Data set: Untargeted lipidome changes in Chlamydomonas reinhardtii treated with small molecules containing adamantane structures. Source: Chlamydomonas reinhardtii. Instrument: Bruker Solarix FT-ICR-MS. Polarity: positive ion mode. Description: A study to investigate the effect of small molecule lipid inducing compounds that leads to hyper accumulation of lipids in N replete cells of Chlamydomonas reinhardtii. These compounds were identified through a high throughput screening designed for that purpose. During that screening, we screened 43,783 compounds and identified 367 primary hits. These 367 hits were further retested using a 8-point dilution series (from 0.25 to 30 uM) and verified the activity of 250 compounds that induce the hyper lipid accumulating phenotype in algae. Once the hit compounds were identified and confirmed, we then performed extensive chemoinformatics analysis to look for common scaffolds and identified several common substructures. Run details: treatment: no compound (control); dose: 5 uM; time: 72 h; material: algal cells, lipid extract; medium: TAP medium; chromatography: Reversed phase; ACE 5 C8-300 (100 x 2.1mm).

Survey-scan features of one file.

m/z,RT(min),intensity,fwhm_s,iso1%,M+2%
1515.821,21.75,6.8e6,9,105,53
1675.701,21.75,5.9e6,8,60,24
191.126,21.75,4.5e6,5,-,-
1508.855,21.75,3.3e6,6,104,-
837.399,21.75,2.7e6,9,91,-
1510.206,21.75,2.5e6,3,-,-
724.397,21.77,6.2e6,18,47,14
254.856,21.77,4.4e6,3,-,-
923.492,21.77,2.4e6,13,-,-
585.443,21.78,7.7e6,15,39,-
254.867,21.78,2.1e6,10,-,-
764.716,21.78,1.8e6,6,-,-
362.229,21.79,2.9e6,16,46,-
805.412,21.79,2.7e6,13,49,-
254.824,21.79,1.9e6,9,42,-
724.439,21.80,7.5e6,5,50,15
805.510,21.80,5.0e6,9,60,-
191.131,21.80,4.6e6,8,-,-
395.264,21.80,4.5e6,7,-,-
805.465,21.80,4.4e6,12,59,19
1700.921,21.80,3.4e6,8,98,48
806.542,21.80,2.5e6,14,41,-
924.494,21.80,1.8e6,15,64,-
382.756,21.81,7.9e6,18,-,-
756.114,21.81,5.0e6,10,50,-
1536.513,21.81,3.6e6,11,90,52
191.135,21.81,3.5e6,7,-,-
254.827,21.81,3.1e6,7,25,-
955.488,21.81,2.9e6,12,-,-
503.626,21.81,2.4e6,9,89,-
191.377,21.81,2.2e6,11,-,-
2256.385,21.81,2.2e6,8,-,-
1703.040,21.81,2.1e6,12,43,-
191.140,21.81,1.9e6,5,-,-
503.665,21.81,1.8e6,10,78,-
152.906,21.81,1.8e6,9,-,-
1700.719,21.81,1.7e6,9,216,-
1936.704,21.82,5.9e6,7,-,-
755.445,21.82,5.7e6,10,85,-
755.612,21.82,5.0e6,11,97,-
1940.897,21.82,4.9e6,7,-,-
191.130,21.82,4.7e6,9,-,-
1511.373,21.82,4.3e6,11,59,-
254.860,21.82,3.7e6,8,-,-
585.375,21.82,3.5e6,17,40,-
254.836,21.82,3.4e6,12,72,-
152.908,21.82,2.7e6,7,-,-
191.137,21.82,2.5e6,7,-,-
756.449,21.82,2.5e6,11,-,-
503.770,21.82,2.1e6,9,104,-
255.181,21.82,1.9e6,7,-,-
1701.722,21.82,1.9e6,10,197,-
191.380,21.82,1.9e6,10,-,-
191.127,21.83,5.1e6,12,-,-
725.476,21.83,4.9e6,18,-,-
805.541,21.83,3.5e6,14,-,-
1510.136,21.83,2.5e6,5,-,-
832.551,21.83,1.7e6,9,-,-
765.632,21.83,1.7e6,17,-,-
395.240,21.84,5.5e6,5,11,-
1945.111,21.84,3.0e6,7,-,-
790.407,21.85,5.6e6,13,60,-
586.433,21.85,4.4e6,12,-,-
767.526,21.85,4.1e6,15,-,-
586.447,21.85,2.7e6,6,-,-
1536.885,21.87,7.9e6,9,103,52
1514.885,21.87,6.8e6,9,-,-
1928.385,21.87,5.0e6,32,-,-
382.288,21.87,4.6e6,15,39,-
1536.730,21.87,3.4e6,4,98,60
755.572,21.87,2.9e6,5,-,-
1581.719,21.89,6.0e6,7,-,-
903.487,21.89,3.9e6,3,-,-
395.742,21.89,2.7e6,13,-,-
790.382,21.89,2.2e6,10,72,-
647.676,21.89,2.2e6,5,-,-
1929.041,21.90,7.3e6,9,-,-
903.445,21.90,3.6e6,9,67,36
791.479,21.90,3.5e6,4,-,-
764.627,21.90,2.3e6,6,-,-
1932.560,21.91,5.1e6,12,-,-
929.518,21.91,2.7e6,4,-,-
1487.964,21.91,1.9e6,21,-,-
1580.713,21.92,6.0e6,6,-,-
1580.476,21.92,5.7e6,8,95,59
724.448,21.92,5.6e6,9,-,-
417.247,21.92,4.3e6,8,47,-
1582.727,21.92,3.6e6,11,-,-
586.415,21.92,2.3e6,13,-,-
798.496,21.92,2.0e6,5,-,-
2346.418,21.93,2.1e6,3,62,-
837.519,21.93,1.9e6,10,-,-
917.517,21.93,1.7e6,20,75,-
740.515,21.94,2.6e6,11,42,-
1650.968,21.94,2.1e6,10,90,-
905.549,21.94,1.8e6,7,41,-
417.254,21.95,5.3e6,8,48,-
1667.985,21.95,3.4e6,9,94,53
921.547,21.95,1.9e6,14,51,-
1583.731,21.95,1.9e6,7,51,-
